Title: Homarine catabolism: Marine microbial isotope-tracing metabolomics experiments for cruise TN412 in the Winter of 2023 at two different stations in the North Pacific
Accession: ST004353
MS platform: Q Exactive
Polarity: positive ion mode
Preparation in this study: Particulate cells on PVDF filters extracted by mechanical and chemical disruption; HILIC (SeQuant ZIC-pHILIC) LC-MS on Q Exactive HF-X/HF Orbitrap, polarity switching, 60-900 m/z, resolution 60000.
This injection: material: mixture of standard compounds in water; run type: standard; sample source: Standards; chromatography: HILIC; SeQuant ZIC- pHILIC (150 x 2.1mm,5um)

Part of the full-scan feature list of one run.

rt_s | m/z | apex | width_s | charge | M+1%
2 | 95.050 | 2.1e6 | 4 | - | -
2 | 109.102 | 3.2e5 | 5 | - | -
3 | 158.027 | 1.5e7 | 7 | 1 | 7
3 | 91.055 | 1.8e6 | 5 | - | -
3 | 77.039 | 1.7e6 | 7 | 1 | 5
3 | 219.047 | 7.0e5 | 6 | 1 | 13
3 | 105.045 | 5.6e5 | 6 | - | -
3 | 371.102 | 3.7e5 | 5 | - | -
3 | 139.112 | 3.6e5 | 6 | - | -
3 | 136.022 | 3.1e5 | 6 | - | -
4 | 214.090 | 1.5e8 | 7 | 1 | 11
4 | 141.001 | 4.6e6 | 7 | 1 | 6
4 | 212.074 | 1.4e6 | 6 | 1 | 13
5 | 231.116 | 7.6e6 | 4 | 1 | 12
5 | 60.045 | 1.9e6 | 3 | - | -
5 | 74.061 | 1.4e6 | 5 | - | -
5 | 61.040 | 5.9e5 | 6 | - | -
5 | 210.058 | 3.1e5 | 6 | - | -
6 | 124.087 | 1.1e6 | 3 | - | -
6 | 84.045 | 5.7e5 | 4 | - | -
7 | 111.092 | 1.6e7 | 4 | - | -
7 | 88.076 | 2.5e6 | 9 | - | -
7 | 73.077 | 1.7e6 | 3 | - | -
7 | 99.092 | 1.7e6 | 4 | - | -
7 | 112.076 | 9.1e5 | 7 | - | -
7 | 100.113 | 6.0e5 | 3 | - | -
7 | 130.086 | 5.4e5 | 4 | - | -
7 | 97.077 | 3.6e5 | 6 | - | -
8 | 128.954 | 1.4e8 | 46 | - | -
8 | 234.918 | 3.8e7 | 36 | - | -
8 | 274.910 | 3.0e7 | 32 | - | -
8 | 74.097 | 1.5e7 | 9 | - | -
8 | 340.882 | 1.3e7 | 27 | - | -
8 | 380.875 | 8.4e6 | 27 | - | -
8 | 113.108 | 8.2e6 | 26 | - | -
8 | 72.081 | 7.7e6 | 22 | - | -
8 | 132.102 | 2.7e6 | 9 | - | -
8 | 592.830 | 2.1e6 | 10 | - | -
8 | 676.812 | 1.8e6 | 9 | - | -
8 | 236.072 | 1.7e6 | 4 | - | -
8 | 530.829 | 1.6e6 | 14 | - | -
8 | 727.822 | 1.4e6 | 6 | - | -
8 | 114.092 | 1.3e6 | 19 | - | -
8 | 811.804 | 1.1e6 | 9 | - | -
8 | 87.092 | 1.1e6 | 7 | - | -
8 | 259.148 | 9.9e5 | 5 | - | -
8 | 70.066 | 9.2e5 | 22 | - | -
8 | 130.958 | 8.8e5 | 28 | - | -
8 | 116.107 | 7.4e5 | 29 | - | -
8 | 707.812 | 6.1e5 | 10 | - | -
8 | 623.830 | 6.0e5 | 8 | - | -
8 | 541.820 | 5.8e5 | 6 | - | -
8 | 782.777 | 5.4e5 | 14 | - | -
8 | 634.821 | 4.9e5 | 4 | - | -
8 | 791.795 | 4.9e5 | 6 | - | -
8 | 749.804 | 4.5e5 | 6 | - | -
8 | 789.822 | 4.5e5 | 9 | - | -
8 | 413.874 | 4.3e5 | 5 | - | -
8 | 561.829 | 3.9e5 | 5 | - | -
8 | 365.104 | 3.4e5 | 5 | - | -
8 | 675.340 | 3.3e5 | 6 | - | -
8 | 833.785 | 3.3e5 | 11 | - | -
8 | 718.802 | 3.2e5 | 11 | - | -
8 | 656.802 | 3.1e5 | 6 | - | -
9 | 822.795 | 1.4e6 | 10 | - | -
9 | 842.804 | 9.3e5 | 7 | - | -
9 | 324.077 | 7.8e5 | 18 | - | -
9 | 804.759 | 5.2e5 | 13 | - | -
9 | 550.839 | 4.6e5 | 6 | - | -
9 | 442.901 | 3.8e5 | 29 | - | -
9 | 499.829 | 3.8e5 | 6 | - | -
9 | 342.887 | 3.4e5 | 15 | - | -
10 | 592.804 | 1.0e6 | 17 | - | -
11 | 118.065 | 1.3e6 | 39 | 1 | 11
12 | 129.957 | 1.4e6 | 45 | - | -
13 | 764.740 | 3.2e5 | 10 | - | -
15 | 276.915 | 4.7e5 | 23 | - | -
16 | 98.072 | 6.5e5 | 4 | - | -
16 | 85.077 | 6.2e5 | 5 | - | -
19 | 64.017 | 3.0e6 | 19 | - | -
19 | 96.081 | 1.8e6 | 4 | - | -
19 | 105.043 | 3.2e5 | 7 | - | -
23 | 96.081 | 1.5e6 | 21 | - | -
23 | 284.197 | 3.3e5 | 88 | - | -
26 | 92.037 | 9.9e5 | 19 | - | -
30 | 341.104 | 1.1e6 | 93 | - | -
30 | 118.087 | 8.2e5 | 41 | - | -
30 | 309.041 | 5.8e5 | 95 | - | -
36 | 111.092 | 1.0e6 | 20 | - | -
40 | 113.108 | 2.8e6 | 6 | - | -
43 | 64.017 | 1.3e6 | 9 | - | -
43 | 83.061 | 8.9e5 | 99 | - | -
45 | 96.081 | 7.1e5 | 19 | - | -
46 | 113.108 | 2.2e6 | 5 | - | -
46 | 115.123 | 7.1e5 | 20 | - | -
46 | 367.094 | 3.8e5 | 68 | - | -
47 | 92.037 | 1.0e6 | 184 | - | -
50 | 113.108 | 1.9e6 | 28 | - | -
50 | 269.035 | 1.0e6 | 125 | - | -
51 | 118.065 | 1.2e6 | 96 | - | -
